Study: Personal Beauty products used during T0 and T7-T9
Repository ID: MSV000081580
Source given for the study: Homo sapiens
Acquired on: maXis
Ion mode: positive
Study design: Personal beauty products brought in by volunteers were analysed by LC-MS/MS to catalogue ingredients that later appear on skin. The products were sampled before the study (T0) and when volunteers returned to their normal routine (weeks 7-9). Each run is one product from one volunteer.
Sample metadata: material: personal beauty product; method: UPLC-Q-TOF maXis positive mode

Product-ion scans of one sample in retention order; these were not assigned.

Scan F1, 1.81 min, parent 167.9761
102.971 [875]
121.965 [727]
126.063 [1000]
131.974 [784]
149.948 [807]
149.965 [489]
151.045 [466]
151.072 [534]
151.097 [591]

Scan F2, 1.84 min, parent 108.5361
76.010 [116]
87.004 [191]
89.507 [231]
98.513 [1000]
98.563 [80]
99.318 [50]
106.521 [342]

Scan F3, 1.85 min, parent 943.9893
240.956 [144]
305.184 [148]
347.262 [79]
448.934 [26]
464.972 [233]
557.341 [82]
594.070 [138]
629.359 [102]
656.915 [111]
742.134 [118]
752.945 [167]
762.516 [108]
779.978 [128]
846.221 [62]
847.760 [144]
921.972 [92]
925.670 [46]
934.850 [128]
943.990 [1000]

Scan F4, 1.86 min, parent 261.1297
203.114 [207]
261.127 [1000]

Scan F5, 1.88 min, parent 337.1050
172.044 [519]
173.042 [433]
175.917 [212]
207.055 [433]
219.061 [625]
223.117 [519]
225.003 [298]
245.034 [490]
251.074 [500]
289.140 [394]
290.223 [692]
291.128 [1000]
296.118 [394]
309.135 [442]
314.137 [471]
337.101 [1000]

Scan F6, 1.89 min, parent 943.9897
187.074 [131]
359.034 [336]
427.952 [205]
428.244 [287]
428.750 [492]
430.934 [156]
561.116 [254]
565.981 [558]
573.008 [320]
579.972 [500]
594.763 [312]
599.485 [49]
634.827 [213]
758.738 [287]
759.039 [131]
826.142 [213]
826.833 [320]
943.992 [1000]

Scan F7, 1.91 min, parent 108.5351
89.963 [409]
90.942 [218]
96.010 [420]
97.518 [228]
98.511 [1000]

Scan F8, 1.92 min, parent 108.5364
89.507 [365]
90.942 [457]
97.518 [447]
98.510 [1000]

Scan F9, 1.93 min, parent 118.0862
99.041 [402]
118.086 [1000]

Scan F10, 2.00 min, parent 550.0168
111.973 [222]
115.955 [200]
133.966 [778]
167.043 [44]
200.975 [504]
203.960 [133]
229.926 [400]
276.027 [415]
297.972 [289]
298.247 [407]
352.984 [237]
396.839 [326]
423.010 [489]
441.510 [444]
442.479 [393]
494.853 [430]
513.408 [267]
522.474 [148]
525.295 [163]
526.878 [141]
526.984 [1000]
527.494 [333]
527.681 [289]
529.198 [207]
531.500 [415]
538.495 [281]
545.962 [289]

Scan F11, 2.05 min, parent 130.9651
87.056 [542]
113.968 [1000]
114.115 [531]
118.958 [62]
121.029 [510]

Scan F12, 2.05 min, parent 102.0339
79.017 [531]
88.022 [1000]
97.026 [455]
99.977 [248]

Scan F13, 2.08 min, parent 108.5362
86.017 [97]
87.004 [317]
90.946 [634]
97.511 [518]
97.594 [290]
98.513 [1000]

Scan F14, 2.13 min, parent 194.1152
107.072 [326]
116.070 [299]
152.962 [347]
163.008 [326]
167.072 [143]
194.113 [1000]

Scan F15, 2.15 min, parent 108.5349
83.826 [49]
87.006 [631]
98.511 [1000]

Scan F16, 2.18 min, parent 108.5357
77.990 [965]
87.001 [1000]
96.008 [912]

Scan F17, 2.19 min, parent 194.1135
125.031 [582]
139.015 [552]
139.997 [373]
153.967 [762]
170.993 [1000]
171.966 [284]
173.042 [1000]
175.048 [926]
176.979 [657]
186.932 [194]

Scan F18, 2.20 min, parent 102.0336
79.017 [1000]
88.023 [294]
93.007 [329]
97.031 [568]

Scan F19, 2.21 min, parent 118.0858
106.867 [183]
118.086 [1000]

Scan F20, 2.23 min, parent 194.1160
122.009 [492]
123.949 [300]
131.017 [531]
135.080 [362]
140.996 [246]
170.920 [362]
170.975 [300]
176.940 [323]
194.119 [1000]

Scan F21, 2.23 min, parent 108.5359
85.088 [259]
86.008 [1000]
90.948 [983]

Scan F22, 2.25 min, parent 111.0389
77.997 [787]
88.022 [983]
98.936 [295]
99.014 [1000]
99.109 [279]

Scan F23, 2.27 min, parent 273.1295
107.071 [841]
123.096 [471]
171.029 [304]
171.079 [348]
206.766 [261]
216.038 [210]
221.058 [326]
229.092 [435]
255.227 [312]
258.937 [478]
273.131 [1000]

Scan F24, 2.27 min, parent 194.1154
151.953 [327]
154.973 [211]
166.017 [187]
166.990 [271]
177.058 [112]
190.038 [155]
194.118 [1000]

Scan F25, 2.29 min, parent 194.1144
80.077 [255]
123.962 [305]
135.045 [59]
141.050 [167]
149.092 [209]
151.094 [268]
158.970 [209]
161.098 [172]
169.947 [146]
170.045 [247]
172.815 [100]
174.972 [293]
177.072 [260]
184.052 [251]
194.117 [1000]

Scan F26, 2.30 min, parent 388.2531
133.079 [188]
134.088 [218]
145.836 [45]
149.020 [391]
157.083 [346]
184.114 [293]
221.144 [113]
252.070 [263]
270.284 [466]
290.182 [308]
306.961 [286]
309.013 [444]
309.855 [233]
313.214 [376]
342.180 [376]
357.954 [301]
363.243 [195]
365.238 [338]
371.229 [1000]
372.229 [376]
374.244 [90]
386.043 [384]
386.250 [263]

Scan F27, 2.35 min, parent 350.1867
84.885 [81]
87.045 [371]
98.976 [213]
187.003 [274]
189.160 [223]
213.045 [284]
253.217 [173]
286.748 [152]
327.157 [223]
333.073 [218]
333.295 [178]
345.198 [81]
350.184 [1000]

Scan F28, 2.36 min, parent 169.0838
97.102 [194]
129.019 [133]
134.072 [151]
144.961 [200]
150.140 [58]
151.075 [99]
151.094 [41]
155.079 [226]
167.054 [32]
169.083 [1000]

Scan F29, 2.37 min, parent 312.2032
101.056 [367]
133.084 [400]
141.163 [93]
145.088 [173]
146.095 [427]
149.061 [267]
169.085 [320]
177.117 [207]
180.992 [460]
186.960 [247]
254.117 [293]
268.034 [353]
269.109 [233]
278.172 [493]
278.311 [293]
295.172 [1000]
296.176 [380]
300.038 [273]

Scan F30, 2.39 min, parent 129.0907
87.082 [414]
110.899 [512]
129.091 [1000]

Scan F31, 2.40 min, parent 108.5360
87.001 [594]
96.010 [453]
97.514 [406]
98.513 [1000]

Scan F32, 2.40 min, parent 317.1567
105.037 [105]
132.086 [49]
135.077 [97]
149.056 [109]
157.083 [136]
169.087 [304]
251.074 [136]
263.148 [131]
281.184 [32]
298.813 [141]
303.128 [134]
312.911 [112]
317.158 [1000]

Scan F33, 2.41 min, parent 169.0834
128.951 [106]
130.850 [67]
146.959 [149]
149.965 [84]
151.092 [97]
169.084 [1000]

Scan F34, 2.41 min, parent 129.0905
83.049 [367]
87.079 [380]
119.010 [295]
129.089 [1000]

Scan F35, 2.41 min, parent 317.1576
133.006 [93]
155.909 [257]
169.080 [175]
170.087 [186]
175.096 [171]
203.055 [168]
221.069 [164]
223.060 [182]
255.062 [154]
256.903 [93]
257.219 [139]
289.015 [193]
309.271 [221]
317.158 [1000]

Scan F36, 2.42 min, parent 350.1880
99.097 [261]
131.073 [136]
157.083 [249]
163.082 [265]
219.123 [144]
255.040 [175]
273.178 [132]
277.847 [39]
289.042 [249]
293.051 [136]
304.896 [307]
309.222 [148]
339.900 [86]
345.025 [117]
348.404 [43]
350.193 [1000]

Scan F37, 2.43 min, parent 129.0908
88.086 [179]
110.021 [184]
111.119 [364]
129.090 [1000]

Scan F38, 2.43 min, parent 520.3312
89.062 [703]
90.066 [162]
131.899 [387]
133.089 [622]
177.117 [478]
179.069 [342]
217.047 [54]
262.101 [324]
295.086 [333]
301.162 [225]
310.090 [577]
331.211 [522]
371.228 [423]
388.037 [324]
389.099 [333]
405.492 [144]
421.271 [252]
431.950 [369]
441.313 [514]
453.944 [198]
487.833 [279]
503.304 [748]
504.322 [315]
505.307 [333]
520.338 [1000]

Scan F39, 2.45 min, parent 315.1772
105.035 [134]
133.082 [125]
147.097 [235]
149.059 [469]
157.049 [113]
163.944 [116]
169.083 [1000]
169.120 [174]
170.091 [384]
178.113 [76]
191.120 [149]
203.880 [195]
207.001 [104]
207.954 [24]
235.031 [168]
242.072 [168]
250.055 [201]
268.063 [113]
269.148 [152]
271.760 [192]
277.990 [98]
279.191 [116]
291.899 [125]
296.179 [149]
297.190 [323]
302.848 [85]
315.173 [110]

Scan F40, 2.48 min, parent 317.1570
107.068 [182]
149.066 [142]
169.083 [660]
169.120 [364]
170.090 [213]
221.942 [63]
249.059 [59]
250.108 [158]
298.185 [182]
300.820 [158]
317.157 [1000]

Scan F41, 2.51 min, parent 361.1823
147.104 [153]
163.076 [162]
232.075 [189]
250.079 [135]
276.963 [174]
290.006 [150]
342.187 [159]
353.832 [117]
357.190 [150]
359.173 [168]
359.211 [117]
361.186 [1000]

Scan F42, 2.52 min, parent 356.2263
133.090 [519]
145.083 [1000]
159.078 [296]
177.109 [398]
177.159 [593]
189.113 [389]
209.111 [417]
210.144 [491]
211.099 [454]
226.967 [454]
227.126 [398]
245.072 [546]
295.089 [435]
295.175 [528]
298.202 [417]
317.056 [370]
321.058 [380]
321.101 [519]
322.281 [454]
326.086 [343]
332.218 [407]
336.894 [370]
339.021 [444]
339.206 [972]
340.193 [546]
341.254 [352]
341.948 [426]
356.223 [806]

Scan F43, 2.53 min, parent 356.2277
101.056 [544]
145.086 [680]
147.101 [146]
161.098 [592]
199.010 [437]
205.111 [641]
209.074 [417]
222.141 [573]
238.061 [388]
239.145 [524]
249.031 [320]
251.988 [291]
267.071 [379]
277.923 [553]
286.183 [369]
287.072 [359]
311.085 [320]
319.166 [476]
329.040 [505]
331.005 [738]
337.226 [243]
339.205 [1000]
340.195 [544]
341.676 [252]
356.227 [340]

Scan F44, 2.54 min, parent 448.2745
87.044 [585]
113.059 [585]
131.071 [382]
133.084 [463]
140.996 [463]
147.002 [228]
157.089 [423]
173.079 [431]
219.117 [415]
230.947 [228]
263.158 [521]
283.034 [431]
302.727 [366]
320.044 [301]
327.197 [358]
332.889 [463]
344.084 [309]
351.204 [374]
367.891 [463]
395.227 [374]
398.000 [236]
403.137 [252]
408.885 [285]
413.258 [358]
429.232 [252]
429.265 [431]
446.125 [203]
448.277 [1000]

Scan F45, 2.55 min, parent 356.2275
90.061 [231]
101.064 [526]
103.076 [214]
133.088 [461]
145.087 [269]
161.002 [145]
175.096 [346]
185.072 [209]
221.143 [312]
239.149 [209]
254.970 [286]
288.914 [252]
297.063 [179]
299.185 [162]
303.052 [162]
308.073 [222]
309.037 [231]
313.203 [171]
316.965 [265]
321.194 [231]
333.161 [188]
333.854 [252]
335.145 [205]
339.192 [470]
340.205 [295]
340.248 [226]
341.205 [201]
356.224 [1000]

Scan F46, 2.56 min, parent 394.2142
87.045 [457]
137.090 [483]
169.965 [379]
185.040 [603]
206.152 [310]
243.103 [569]
253.268 [379]
259.843 [224]
295.032 [431]
295.144 [362]
298.968 [319]
313.206 [379]
319.085 [405]
337.098 [414]
372.984 [371]
375.896 [466]
377.015 [534]
377.347 [405]
392.207 [414]
394.211 [1000]

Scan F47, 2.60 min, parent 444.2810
80.946 [191]
101.056 [217]
121.084 [146]
133.086 [154]
134.090 [135]
145.087 [135]
177.112 [183]
233.136 [169]
267.022 [195]
294.775 [232]
339.200 [195]
341.166 [120]
342.901 [116]
361.007 [154]
379.001 [86]
392.227 [202]
402.877 [154]
406.296 [67]
417.293 [135]
427.250 [487]
428.263 [341]
429.240 [191]
436.258 [109]
444.281 [1000]

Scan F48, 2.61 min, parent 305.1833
111.071 [90]
113.057 [372]
124.077 [393]
133.086 [345]
139.036 [421]
169.041 [324]
177.114 [379]
199.170 [483]
205.043 [427]
220.063 [234]
223.878 [400]
230.989 [448]
238.079 [393]
256.003 [310]
271.164 [262]
282.950 [221]
285.282 [338]
305.180 [1000]

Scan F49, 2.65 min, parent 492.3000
89.065 [365]
95.056 [341]
113.057 [397]
131.064 [381]
178.113 [587]
198.150 [444]
266.162 [421]
285.044 [365]
333.215 [413]
351.141 [714]
352.110 [294]
359.022 [357]
359.237 [341]
365.060 [444]
371.193 [484]
407.062 [325]
411.131 [444]
420.137 [302]
429.368 [444]
431.153 [302]
432.971 [365]
433.232 [421]
439.252 [873]
441.259 [317]
449.082 [428]
454.215 [278]
475.261 [373]
492.302 [1000]

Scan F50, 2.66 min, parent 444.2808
80.107 [209]
89.057 [439]
103.038 [223]
113.076 [183]
133.085 [421]
145.086 [571]
145.109 [256]
161.080 [231]
177.108 [190]
189.108 [161]
191.087 [190]
217.109 [319]
221.138 [223]
257.133 [146]
272.886 [146]
307.169 [168]
309.191 [161]
312.257 [161]
321.319 [209]
325.796 [154]
326.022 [190]
339.206 [150]
368.082 [146]
402.160 [146]
427.250 [842]
428.249 [249]
429.236 [264]
444.285 [1000]

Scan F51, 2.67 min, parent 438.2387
87.041 [372]
113.056 [496]
115.074 [450]
125.029 [395]
131.071 [333]
141.956 [442]
151.033 [388]
198.156 [442]
233.072 [357]
245.137 [457]
269.895 [302]
309.020 [473]
318.098 [326]
331.964 [232]
334.785 [302]
358.966 [302]
370.209 [209]
370.244 [326]
371.208 [403]
384.848 [279]
391.153 [225]
392.199 [372]
395.114 [442]
420.157 [310]
420.275 [248]
423.203 [380]
436.187 [310]
438.239 [1000]
